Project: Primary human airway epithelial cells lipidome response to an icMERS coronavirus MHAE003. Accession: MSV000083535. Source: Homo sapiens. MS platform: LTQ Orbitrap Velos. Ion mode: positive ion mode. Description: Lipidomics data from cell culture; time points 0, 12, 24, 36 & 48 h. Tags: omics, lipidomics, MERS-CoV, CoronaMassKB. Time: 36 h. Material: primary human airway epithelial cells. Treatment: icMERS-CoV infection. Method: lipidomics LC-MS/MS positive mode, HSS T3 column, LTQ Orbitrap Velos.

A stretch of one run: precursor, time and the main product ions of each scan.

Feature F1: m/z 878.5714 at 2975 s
861.9775 ... 100 | 861.0851 ... 99 | 860.2427 ... 67 | 820.9485 ... 34 | 802.8843 ... 28 | 679.6505 ... 25 | 708.9705 ... 23 | 846.1246 ... 23 | 847.9261 ... 22 | 766.9442 ... 22 | 843.8062 ... 21 | 868.9915 ... 21 | 406.3325 ... 20 | 578.4744 ... 19 | 332.2535 ... 19 | 814.7749 ... 18 | 868.2330 ... 18 | 737.7686 ... 18 | 640.6277 ... 17 | 648.7640 ... 16 | 775.9189 ... 15 | 308.3755 ... 15

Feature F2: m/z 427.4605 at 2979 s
315.3442 ... 100 | 269.2613 ... 59 | 185.1912 ... 48 | 409.4845 ... 25 | 297.3520 ... 22 | 410.4745 ... 18 | 203.2101 ... 15 | 287.2876 ... 12 | 129.0494 ... 9 | 217.2642 ... 4 | 392.6684 ... 3 | 316.1090 ... 3

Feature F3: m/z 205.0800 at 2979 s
163.1857 ... 100 | 135.1153 ... 79 | 181.8929 ... 41 | 108.0443 ... 21

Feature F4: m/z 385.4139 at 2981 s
340.3585 ... 100 | 103.0750 ... 79 | 212.2370 ... 79 | 213.2400 ... 69 | 367.4075 ... 39 | 270.8738 ... 35 | 187.1847 ... 33 | 159.8962 ... 31 | 136.1078 ... 29

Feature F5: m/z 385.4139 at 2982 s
341.1763 ... 100 | 368.2272 ... 28 | 231.2383 ... 20 | 227.2411 ... 19 | 339.4191 ... 16 | 312.1246 ... 12 | 294.2993 ... 12 | 143.1469 ... 10 | 355.7462 ... 10 | 147.1856 ... 9 | 365.4341 ... 9 | 177.8944 ... 9 | 223.2576 ... 9 | 288.8430 ... 8 | 176.2138 ... 8 | 233.1096 ... 7 | 267.2425 ... 7 | 269.8919 ... 6 | 314.0929 ... 5 | 145.1704 ... 4

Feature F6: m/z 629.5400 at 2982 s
611.7589 ... 100 | 177.1759 ... 33 | 573.7375 ... 31 | 555.8079 ... 31 | 571.7386 ... 21 | 610.7571 ... 20 | 612.6833 ... 20 | 517.5493 ... 16 | 191.1999 ... 15 | 291.2993 ... 15 | 376.4150 ... 14 | 539.9596 ... 14 | 593.8781 ... 14 | 163.2120 ... 13 | 211.9531 ... 12 | 572.6721 ... 12 | 597.8657 ... 11 | 475.7651 ... 11 | 527.7383 ... 11

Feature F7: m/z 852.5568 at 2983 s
834.7152 ... 100 | 794.0627 ... 81 | 820.9233 ... 52 | 792.8888 ... 48 | 835.7434 ... 38 | 740.8273 ... 23 | 476.6866 ... 22 | 592.6541 ... 21 | 754.6057 ... 21 | 502.4458 ... 20 | 794.8242 ... 18 | 184.1464 ... 17 | 750.8943 ... 17 | 579.7691 ... 17 | 602.5702 ... 17 | 741.8640 ... 16 | 808.0450 ... 15 | 551.5536 ... 15 | 306.2986 ... 15 | 780.9913 ... 14 | 597.7094 ... 13 | 776.8102 ... 13

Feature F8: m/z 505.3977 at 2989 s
449.4285 ... 100 | 487.5952 ... 85 | 448.4182 ... 25 | 447.5328 ... 13 | 393.4396 ... 9 | 469.6754 ... 7 | 473.6587 ... 7 | 392.4058 ... 6 | 459.5590 ... 6 | 417.4893 ... 6 | 488.4577 ... 5 | 497.1449 ... 4 | 319.3730 ... 3 | 475.7085 ... 3

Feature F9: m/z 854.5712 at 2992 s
836.9208 ... 100 | 838.0166 ... 78 | 669.8003 ... 60 | 836.1820 ... 43 | 820.8180 ... 32 | 308.2549 ... 25 | 796.9918 ... 24 | 733.0144 ... 21 | 830.1266 ... 20 | 577.7840 ... 19 | 795.6449 ... 19 | 780.2563 ... 17 | 767.8054 ... 17 | 819.2556 ... 17 | 514.5819 ... 16 | 607.3330 ... 16 | 794.8400 ... 16 | 382.4263 ... 16 | 396.3828 ... 15 | 769.9163 ... 14 | 778.9932 ... 13 | 476.5579 ... 13

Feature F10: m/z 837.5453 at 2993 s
752.8688 ... 100 | 652.7797 ... 36 | 577.7769 ... 36 | 820.4095 ... 21 | 706.8385 ... 19 | 628.6775 ... 15 | 184.1672 ... 15 | 819.6429 ... 15 | 499.3588 ... 15 | 778.0035 ... 13 | 581.6871 ... 13 | 778.8263 ... 11 | 805.6819 ... 11 | 821.4346 ... 11 | 705.8815 ... 10 | 185.8812 ... 9 | 435.6552 ... 9 | 575.8412 ... 8 | 602.7573 ... 7 | 599.5641 ... 7 | 814.4572 ... 7 | 654.6857 ... 6

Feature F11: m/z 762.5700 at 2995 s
577.7118 ... 100 | 184.1254 ... 27 | 621.6644 ... 19 | 576.6957 ... 15 | 704.8074 ... 13 | 575.7885 ... 12 | 744.8503 ... 11 | 185.0879 ... 4 | 745.7501 ... 3

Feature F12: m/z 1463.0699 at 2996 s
731.8313 ... 100 | 732.7946 ... 69 | 730.7928 ... 63 | 745.8938 ... 16 | 733.7216 ... 12 | 746.9340 ... 9 | 744.8544 ... 8 | 915.1276 ... 5 | 916.0128 ... 5 | 1403.4972 ... 4

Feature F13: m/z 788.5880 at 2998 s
730.7805 ... 100 | 603.7372 ... 73 | 602.7408 ... 13 | 184.1664 ... 9 | 601.7210 ... 8 | 770.8568 ... 3

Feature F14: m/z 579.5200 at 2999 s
504.6865 ... 100 | 137.1467 ... 28 | 505.7822 ... 25 | 123.1458 ... 23 | 135.1212 ... 18 | 522.6994 ... 17

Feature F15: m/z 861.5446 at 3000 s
730.7438 ... 100 | 283.0885 ... 12 | 601.7964 ... 12 | 579.7069 ... 6 | 284.0783 ... 5

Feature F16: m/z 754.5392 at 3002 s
184.1078 ... 100 | 694.6818 ... 28 | 695.6421 ... 14 | 570.6547 ... 5 | 679.6691 ... 3

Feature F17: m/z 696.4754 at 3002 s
528.2563 ... 100 | 584.3192 ... 97 | 527.2535 ... 43 | 592.3593 ... 31 | 536.3016 ... 26 | 184.0725 ... 23 | 640.3823 ... 21 | 648.4261 ... 21 | 583.3126 ... 20 | 567.3249 ... 14 | 480.2372 ... 13 | 537.3065 ... 12 | 309.2798 ... 11 | 186.0771 ... 11 | 510.2481 ... 10 | 363.1691 ... 9 | 281.2464 ... 9 | 185.0757 ... 9 | 419.2332 ... 8 | 481.2393 ... 8 | 623.3840 ... 8 | 460.2635 ... 8

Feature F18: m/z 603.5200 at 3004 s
585.8464 ... 100 | 586.7283 ... 28 | 584.7681 ... 27 | 547.6049 ... 26 | 546.9146 ... 12 | 528.7922 ... 11 | 529.7520 ... 10 | 545.7136 ... 10

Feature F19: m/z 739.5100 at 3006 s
603.8195 ... 100 | 265.3291 ... 50 | 475.5056 ... 38 | 679.7717 ... 30 | 680.7911 ... 29 | 457.4966 ... 22 | 598.8157 ... 20 | 401.4586 ... 18 | 721.3516 ... 17 | 211.2421 ... 16 | 419.4569 ... 16 | 184.1789 ... 12 | 682.0050 ... 10 | 709.8031 ... 8 | 624.7179 ... 7 | 733.5724 ... 7 | 529.7252 ... 7 | 722.5608 ... 7 | 155.0951 ... 5 | 708.0198 ... 4 | 340.6968 ... 4 | 191.2030 ... 4

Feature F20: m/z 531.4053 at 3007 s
345.3148 ... 100 | 513.5714 ... 58 | 273.2806 ... 42 | 291.2787 ... 34 | 475.3872 ... 17 | 111.1361 ... 9 | 345.9601 ... 5 | 167.2017 ... 5 | 512.5808 ... 4 | 419.4068 ... 4

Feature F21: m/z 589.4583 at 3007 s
571.7705 ... 100 | 531.7010 ... 89 | 327.3912 ... 29 | 570.7463 ... 24 | 531.0978 ... 22 | 515.7141 ... 13 | 572.5407 ... 13 | 543.8625 ... 11 | 532.5065 ... 10 | 552.8684 ... 10 | 544.6956 ... 9 | 477.7010 ... 9 | 561.7178 ... 8 | 547.7761 ... 7 | 553.7260 ... 7 | 279.2977 ... 6 | 533.6131 ... 6 | 580.2458 ... 6 | 323.3856 ... 6 | 513.6913 ... 6 | 263.3235 ... 6 | 517.6891 ... 5

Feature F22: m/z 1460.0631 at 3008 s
730.7825 ... 100 | 731.8539 ... 39 | 744.8315 ... 14 | 913.9485 ... 5 | 745.8135 ... 4

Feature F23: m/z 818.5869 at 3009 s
800.8484 ... 100 | 633.7904 ... 75 | 759.5508 ... 53 | 760.7251 ... 45 | 801.7797 ... 37 | 184.2211 ... 33 | 601.6455 ... 26 | 677.6858 ... 18 | 784.8042 ... 18 | 635.6323 ... 14 | 255.3057 ... 14 | 515.1117 ... 14 | 798.6399 ... 13 | 592.7827 ... 13 | 737.9304 ... 13 | 808.0612 ... 12 | 809.7454 ... 11 | 697.0955 ... 11 | 784.0906 ... 11 | 634.6851 ... 9 | 687.6394 ... 9 | 573.9080 ... 9

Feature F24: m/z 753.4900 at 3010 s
146.9812 ... 100 | 570.4557 ... 85 | 569.4523 ... 67 | 694.4477 ... 55 | 693.4435 ... 35 | 548.4727 ... 24 | 547.4705 ... 19 | 184.0727 ... 13 | 439.2202 ... 4 | 147.9848 ... 3

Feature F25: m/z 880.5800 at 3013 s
862.8423 ... 100 | 871.9445 ... 65 | 822.9109 ... 53 | 835.8049 ... 37 | 680.7434 ... 36 | 782.2144 ... 36 | 863.8738 ... 32 | 821.0378 ... 30 | 849.0752 ... 28 | 768.9021 ... 25 | 845.2422 ... 22 | 731.4857 ... 21 | 819.9417 ... 21 | 625.9011 ... 20 | 708.5397 ... 19 | 717.8722 ... 19 | 601.7851 ... 18 | 285.2380 ... 18 | 664.7882 ... 17 | 806.7448 ... 16 | 716.7268 ... 16 | 686.7030 ... 16

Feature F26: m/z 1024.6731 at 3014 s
1007.0243 ... 100 | 520.6705 ... 38 | 538.7385 ... 12 | 862.8507 ... 12 | 700.8660 ... 8 | 844.8988 ... 8 | 993.0902 ... 6 | 882.8883 ... 6 | 1007.7675 ... 5 | 682.8464 ... 5 | 894.9862 ... 4 | 502.8634 ... 4 | 866.9352 ... 3

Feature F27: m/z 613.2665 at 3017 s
595.8138 ... 100 | 596.4941 ... 75 | 594.8180 ... 72 | 358.1959 ... 45 | 566.6574 ... 44 | 357.2034 ... 39 | 356.2558 ... 33 | 340.0121 ... 22 | 355.2145 ... 18 | 557.6794 ... 15 | 580.1620 ... 11 | 555.6099 ... 11 | 567.7311 ... 11 | 556.7142 ... 11 | 577.7729 ... 9 | 482.6637 ... 8 | 594.1373 ... 7 | 549.7642 ... 6 | 552.7617 ... 6 | 580.9111 ... 6 | 281.0932 ... 4 | 550.6729 ... 4

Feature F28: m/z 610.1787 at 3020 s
285.0088 ... 100 | 355.0686 ... 92 | 221.0835 ... 49 | 299.0609 ... 47 | 149.0444 ... 44 | 239.0942 ... 30 | 281.0503 ... 28 | 400.9835 ... 20 | 418.9937 ... 19 | 344.9751 ... 16 | 167.0549 ... 16 | 297.3338 ... 8 | 353.3954 ... 8 | 415.0344 ... 8 | 296.3304 ... 7 | 225.0423 ... 7 | 591.6631 ... 6 | 266.9984 ... 5 | 268.9765 ... 5 | 352.3915 ... 5 | 339.0374 ... 3 | 359.0253 ... 3

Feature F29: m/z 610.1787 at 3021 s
355.2235 ... 100 | 592.7505 ... 12 | 591.7892 ... 8 | 577.3376 ... 6 | 593.4611 ... 6 | 281.1764 ... 6 | 371.2203 ... 6 | 221.2084 ... 5 | 356.1029 ... 3

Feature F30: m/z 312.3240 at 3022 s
312.3252 ... 100 | 294.3147 ... 17 | 253.2519 ... 1

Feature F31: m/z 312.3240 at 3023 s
303.3331 ... 100 | 124.0163 ... 83 | 134.9709 ... 81 | 248.9666 ... 39 | 283.0350 ... 39 | 296.2491 ... 37 | 169.0878 ... 36 | 218.8141 ... 31 | 233.0998 ... 29 | 269.1999 ... 29

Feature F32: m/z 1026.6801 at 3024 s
1008.9984 ... 100 | 520.7603 ... 14 | 521.7228 ... 12 | 522.7241 ... 11 | 864.9628 ... 6 | 847.0686 ... 4 | 864.2899 ... 4 | 540.7321 ... 3

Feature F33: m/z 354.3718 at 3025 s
175.2076 ... 100 | 175.9844 ... 5 | 174.1586 ... 4 | 318.8405 ... 3

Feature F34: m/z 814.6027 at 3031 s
629.7556 ... 100 | 184.1475 ... 78 | 796.8778 ... 25 | 756.8129 ... 17 | 628.8019 ... 14 | 755.7770 ... 7 | 627.8351 ... 6 | 228.2722 ... 5 | 630.7564 ... 4 | 185.1545 ... 4

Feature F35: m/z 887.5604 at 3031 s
184.0728 ... 100 | 627.5303 ... 30 | 283.0171 ... 15 | 227.2005 ... 5 | 571.5056 ... 4 | 409.8033 ... 4 | 532.0828 ... 4 | 881.6031 ... 4 | 517.9045 ... 4 | 217.0633 ... 4 | 655.0267 ... 4 | 266.0370 ... 3 | 326.3149 ... 3 | 380.0104 ... 3 | 817.7333 ... 3 | 122.1272 ... 3 | 314.2728 ... 3

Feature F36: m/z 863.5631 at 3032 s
845.9702 ... 100 | 732.8164 ... 57 | 521.7865 ... 46 | 603.7159 ... 37 | 731.8458 ... 18 | 539.8365 ... 15 | 581.6055 ... 13 | 520.8510 ... 11 | 845.3676 ... 9 | 730.8796 ... 6 | 805.9255 ... 6 | 846.9552 ... 5 | 718.8536 ... 4 | 702.1128 ... 4 | 577.8423 ... 4 | 842.2334 ... 4 | 822.0358 ... 4 | 733.6982 ... 4 | 538.8129 ... 4 | 719.7583 ... 3

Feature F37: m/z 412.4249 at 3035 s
383.7652 ... 100 | 301.3667 ... 78 | 384.6975 ... 37 | 351.7997 ... 36 | 368.6620 ... 27 | 326.6974 ... 23 | 340.6835 ... 21 | 335.2744 ... 20 | 170.7940 ... 19 | 339.2672 ... 17 | 97.0921 ... 16 | 396.2629 ... 14 | 232.2834 ... 14 | 169.1636 ... 14 | 334.3877 ... 13 | 376.4309 ... 13 | 270.3046 ... 12 | 299.3089 ... 11 | 359.7563 ... 11 | 134.8702 ... 10 | 109.1276 ... 10

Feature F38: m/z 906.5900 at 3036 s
601.7551 ... 100 | 888.9879 ... 39 | 429.2479 ... 22 | 890.0229 ... 18 | 830.8848 ... 11 | 888.1851 ... 11 | 582.9342 ... 10 | 874.8347 ... 9 | 646.8448 ... 8 | 603.9459 ... 8 | 848.9362 ... 6 | 348.1674 ... 6 | 560.0409 ... 6 | 846.8718 ... 6 | 874.0770 ... 5 | 803.2494 ... 5 | 638.7371 ... 5 | 758.4698 ... 5 | 817.0439 ... 5 | 549.9155 ... 5 | 884.7925 ... 5 | 583.7313 ... 5

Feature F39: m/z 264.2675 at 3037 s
133.1270 ... 100 | 125.1406 ... 71 | 236.2654 ... 60 | 247.2541 ... 53 | 167.9311 ... 48 | 148.9573 ... 37 | 161.0166 ... 17 | 84.8907 ... 17 | 149.9710 ... 13 | 217.2219 ... 7

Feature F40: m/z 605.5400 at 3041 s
322.4014 ... 100 | 321.3978 ... 85 | 530.6966 ... 84 | 267.3258 ... 35 | 531.6878 ... 28 | 323.3586 ... 22 | 135.1495 ... 20 | 149.1152 ... 18 | 548.7081 ... 17 | 549.6208 ... 16 | 163.1823 ... 15 | 587.7803 ... 12 | 136.1757 ... 10 | 150.1059 ... 10 | 303.3629 ... 9 | 586.7639 ... 9 | 137.1284 ... 9 | 152.1924 ... 9 | 177.1956 ... 8 | 512.6942 ... 8 | 529.6869 ... 7

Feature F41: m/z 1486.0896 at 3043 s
756.7799 ... 100 | 730.7908 ... 90 | 770.7830 ... 13 | 744.8224 ... 13 | 1427.3844 ... 7 | 913.8069 ... 5 | 939.8719 ... 5

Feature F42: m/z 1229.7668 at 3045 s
1212.2510 ... 100 | 1088.1815 ... 59 | 1071.1702 ... 59 | 1117.4291 ... 54 | 865.0214 ... 41 | 875.6467 ... 38 | 653.6763 ... 35 | 949.2634 ... 35 | 718.8411 ... 30 | 1017.1600 ... 26 | 1213.0975 ... 26 | 556.4241 ... 26 | 973.9025 ... 26 | 1171.8290 ... 26 | 1027.4137 ... 26 | 1170.6255 ... 25 | 1137.8286 ... 24 | 352.4375 ... 23 | 522.6925 ... 23 | 578.4910 ... 22 | 1105.7369 ... 22 | 956.1666 ... 22

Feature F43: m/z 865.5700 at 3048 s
833.8608 ... 100 | 847.8772 ... 45 | 849.0370 ... 31 | 807.9412 ... 24 | 582.6023 ... 19 | 599.7991 ... 18 | 583.6800 ... 15 | 734.8530 ... 14 | 753.8639 ... 14 | 579.8301 ... 13 | 605.9081 ... 13 | 541.7665 ... 12 | 806.9187 ... 11 | 540.7488 ... 9 | 629.8572 ... 9 | 576.6898 ... 9 | 753.0219 ... 9 | 581.6007 ... 9 | 720.9432 ... 8 | 789.9719 ... 8 | 638.7065 ... 7 | 703.7559 ... 7

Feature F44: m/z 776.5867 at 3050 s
184.1210 ... 100 | 591.7244 ... 37 | 718.8447 ... 24 | 758.8384 ... 22 | 717.7128 ... 20 | 757.9348 ... 11 | 716.7817 ... 10 | 577.7874 ... 8 | 184.9357 ... 8 | 759.8542 ... 6 | 590.7407 ... 6 | 589.7698 ... 5 | 635.7992 ... 5 | 390.4515 ... 4 | 496.6053 ... 4 | 593.6075 ... 4 | 522.5073 ... 4

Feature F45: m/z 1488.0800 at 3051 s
757.7913 ... 100 | 731.7887 ... 92 | 756.8223 ... 87 | 730.7740 ... 85 | 758.7697 ... 25 | 732.7513 ... 17 | 771.8185 ... 16 | 770.7825 ... 11 | 745.7871 ... 11 | 744.7698 ... 10 | 1428.5042 ... 7 | 914.9164 ... 6 | 940.8800 ... 5 | 913.8861 ... 5 | 939.8376 ... 4 | 746.8871 ... 3

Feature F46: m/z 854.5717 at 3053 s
836.7974 ... 100 | 754.0140 ... 96 | 837.8463 ... 78 | 476.5529 ... 57 | 819.8677 ... 50 | 794.7655 ... 47 | 753.1476 ... 45 | 599.8207 ... 43 | 805.8566 ... 40 | 795.8153 ... 39 | 754.8921 ... 38 | 796.8485 ... 36 | 585.9888 ... 35 | 475.5002 ... 29 | 669.7255 ... 27 | 184.1150 ... 27 | 594.7833 ... 26 | 502.7115 ... 26 | 822.3344 ... 26 | 735.8911 ... 26 | 809.5012 ... 23 | 404.3300 ... 21

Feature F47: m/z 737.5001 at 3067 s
184.1182 ... 100 | 552.7668 ... 79 | 679.7539 ... 51 | 639.7167 ... 47 | 551.7643 ... 16 | 719.8312 ... 15 | 185.1658 ... 11 | 720.5789 ... 8 | 718.9403 ... 8 | 596.7146 ... 7 | 678.8948 ... 5 | 595.8964 ... 5 | 453.4402 ... 4 | 677.6743 ... 4 | 681.8149 ... 4 | 692.8103 ... 4 | 481.5304 ... 4

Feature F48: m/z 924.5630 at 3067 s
227.1999 ... 100 | 309.2779 ... 65 | 310.2811 ... 56 | 228.2034 ... 45 | 255.2307 ... 11 | 311.2821 ... 7 | 282.2502 ... 7 | 281.2479 ... 7 | 256.2340 ... 6 | 229.2061 ... 6 | 184.0721 ... 4

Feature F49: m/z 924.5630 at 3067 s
730.7313 ... 100 | 309.3466 ... 54 | 227.2311 ... 31 | 228.2301 ... 16 | 906.9579 ... 8 | 866.9030 ... 7 | 311.3222 ... 6 | 603.7574 ... 5 | 906.1405 ... 4 | 577.8324 ... 4 | 698.8176 ... 3

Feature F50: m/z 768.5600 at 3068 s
184.1352 ... 100 | 709.7490 ... 20 | 627.7583 ... 14 | 750.7440 ... 13 | 361.3969 ... 10 | 379.4159 ... 7 | 723.7008 ... 7 | 184.8921 ... 6 | 751.7549 ... 5 | 681.7802 ... 5

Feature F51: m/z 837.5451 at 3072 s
652.7861 ... 100 | 819.9948 ... 42 | 577.7448 ... 32 | 578.8195 ... 25 | 706.7162 ... 20 | 779.9102 ... 16 | 778.9587 ... 14 | 651.8895 ... 12 | 802.0045 ... 10 | 681.3033 ... 10 | 682.7780 ... 9 | 792.8557 ... 8 | 777.9054 ... 8 | 678.9950 ... 7 | 603.8757 ... 7 | 696.7606 ... 7 | 184.1431 ... 6 | 762.0406 ... 6 | 719.9509 ... 6 | 803.9791 ... 6 | 591.8232 ... 5 | 493.5172 ... 5

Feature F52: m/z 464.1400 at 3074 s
361.0248 ... 100 | 343.0147 ... 42 | 431.0848 ... 23 | 149.0445 ... 21 | 359.0282 ... 18 | 360.0277 ... 16 | 167.0557 ... 8 | 151.0411 ... 8 | 342.0182 ... 8 | 341.0192 ... 6 | 123.1153 ... 5 | 425.1823 ... 4 | 225.0450 ... 4 | 208.8927 ... 4 | 382.0790 ... 4 | 242.0310 ... 4 | 288.9222 ... 4 | 118.9149 ... 3 | 225.0583 ... 3 | 212.9033 ... 3

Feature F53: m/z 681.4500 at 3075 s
551.3176 ... 100 | 495.2554 ... 55 | 494.2513 ... 43 | 550.3141 ... 43 | 607.3801 ... 38 | 475.2578 ... 12 | 497.2714 ... 12 | 438.1904 ... 12 | 606.3784 ... 10 | 493.2464 ... 8 | 439.1946 ... 8 | 549.3103 ... 7 | 496.2666 ... 7 | 625.3638 ... 6 | 663.4509 ... 5 | 437.1825 ... 4 | 441.2058 ... 4

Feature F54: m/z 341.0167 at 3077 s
325.1982 ... 100 | 326.1267 ... 19 | 248.2786 ... 3

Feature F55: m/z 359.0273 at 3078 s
341.3886 ... 100 | 340.6926 ... 73 | 342.3481 ... 49 | 316.3496 ... 42 | 343.1280 ... 23 | 219.2491 ... 17 | 225.2002 ... 17 | 310.2738 ... 13 | 251.2810 ... 13 | 245.2215 ... 12 | 234.2535 ... 10 | 185.2354 ... 10 | 145.1928 ... 9 | 226.2862 ... 9 | 270.2132 ... 7 | 257.3062 ... 7 | 121.0962 ... 5 | 275.2036 ... 5 | 191.8788 ... 5 | 288.3091 ... 5 | 142.9362 ... 4

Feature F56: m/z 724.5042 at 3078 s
549.3113 ... 100 | 605.3740 ... 65 | 184.0729 ... 57 | 493.2492 ... 39 | 661.4368 ... 16 | 185.0765 ... 15 | 495.2645 ... 13 | 186.0776 ... 7 | 437.1869 ... 5 | 551.3274 ... 4 | 124.9998 ... 4 | 439.2016 ... 3

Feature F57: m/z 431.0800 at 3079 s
361.0250 ... 100 | 343.0146 ... 42 | 149.0445 ... 30 | 359.0278 ... 18 | 360.0284 ... 18 | 167.0551 ... 11 | 151.0412 ... 11 | 431.0857 ... 9 | 342.0173 ... 9 | 341.0170 ... 7 | 326.9830 ... 6 | 225.0422 ... 4 | 150.0433 ... 4 | 169.0513 ... 4 | 344.9937 ... 3 | 202.1301 ... 3

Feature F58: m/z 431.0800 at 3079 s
343.1583 ... 100 | 342.1914 ... 19 | 341.1691 ... 18 | 343.7912 ... 8 | 361.1895 ... 4

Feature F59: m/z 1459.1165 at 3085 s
939.8622 ... 100 | 756.7690 ... 86 | 703.7843 ... 52 | 770.7833 ... 9 | 940.5251 ... 4 | 717.8242 ... 3

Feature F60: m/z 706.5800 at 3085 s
184.0730 ... 100 | 185.0767 ... 26 | 186.0773 ... 19 | 124.9997 ... 3
